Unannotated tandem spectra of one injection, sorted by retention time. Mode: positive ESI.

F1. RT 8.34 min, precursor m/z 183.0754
115.053,91%;127.053,33%;128.061,71%;129.069,52%;139.054,14%;152.062,40%;153.069,95%;154.076,34%;155.060,37%;155.085,80%;164.061,13%;165.070,100%;166.073,13%;181.065,14%

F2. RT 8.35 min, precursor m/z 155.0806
102.046,6%;105.044,5%;115.053,77%;116.058,7%;126.046,9%;127.054,40%;128.061,100%;129.045,4%;129.069,31%;130.072,5%;145.064,8%;151.054,7%;152.061,51%;153.069,79%

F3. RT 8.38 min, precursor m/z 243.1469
103.053,32%;107.049,39%;117.070,37%;120.079,39%;135.044,52%;135.080,34%;152.061,34%;155.086,48%;165.071,70%;167.085,34%;181.102,33%;211.075,47%;212.083,100%;213.088,61%

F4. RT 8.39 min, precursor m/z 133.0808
102.046,14%;103.051,10%;104.055,4%;105.029,5%;105.069,10%;106.073,5%;115.052,7%;116.058,7%;121.086,13%;127.054,6%;128.062,100%;128.113,7%;129.042,4%;129.068,20%

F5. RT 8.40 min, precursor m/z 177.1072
101.002,21%;105.042,24%;115.054,100%;116.060,26%;117.069,59%;118.073,24%;127.055,20%;128.062,76%;129.068,50%;141.071,23%;153.071,28%;155.060,19%;155.085,45%;165.070,77%

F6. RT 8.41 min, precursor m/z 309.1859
105.033,16%;106.064,9%;114.054,12%;116.016,35%;125.058,12%;135.092,12%;143.085,10%;144.013,15%;153.069,10%;155.087,17%;228.103,9%;270.150,100%;271.153,16%;294.150,11%

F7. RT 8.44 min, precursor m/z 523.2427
102.067,37%;105.033,30%;124.080,46%;133.086,44%;144.077,8%;146.093,20%;177.112,19%;199.076,15%;241.122,100%;242.126,20%;281.117,44%;329.118,9%;505.237,16%;523.250,11%

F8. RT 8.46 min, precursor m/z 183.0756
97.968,16%;115.054,81%;127.054,17%;128.061,70%;129.068,54%;141.069,22%;152.061,49%;153.069,74%;154.076,42%;155.061,23%;155.085,100%;156.089,31%;165.069,71%;166.073,17%

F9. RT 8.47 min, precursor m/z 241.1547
105.069,100%;107.049,44%;117.070,44%;120.082,62%;128.062,62%;129.071,52%;131.085,68%;141.067,71%;151.072,96%;165.070,46%;166.078,44%;181.102,71%;212.084,42%;223.150,67%

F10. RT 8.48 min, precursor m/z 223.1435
120.004,15%;123.025,78%;135.027,16%;135.043,20%;149.021,25%;155.050,16%;155.083,30%;165.070,28%;167.088,18%;180.025,26%;182.066,16%;190.076,16%;191.084,100%;192.087,16%

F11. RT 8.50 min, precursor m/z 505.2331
102.066,88%;117.091,11%;124.080,69%;133.086,100%;134.088,8%;135.092,7%;144.076,11%;146.094,25%;166.090,11%;175.088,8%;177.112,36%;188.104,14%;193.112,7%;229.142,6%

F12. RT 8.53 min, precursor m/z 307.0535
106.065,18%;118.065,32%;120.079,8%;135.091,100%;136.093,7%;136.973,8%;154.157,10%;199.180,19%;203.154,12%;209.118,10%;210.117,4%;227.174,10%;248.176,9%;285.077,4%

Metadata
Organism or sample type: Photorhabdus or Xenorhabdus
Instrument: impact
Preparation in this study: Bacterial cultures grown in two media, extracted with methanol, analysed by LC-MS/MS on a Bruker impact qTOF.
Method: Bruker impact qTOF LC-MS/MS
Extract: methanol
Material: bacterial culture extract
Study: PhotoXeno Thai screen
Tags: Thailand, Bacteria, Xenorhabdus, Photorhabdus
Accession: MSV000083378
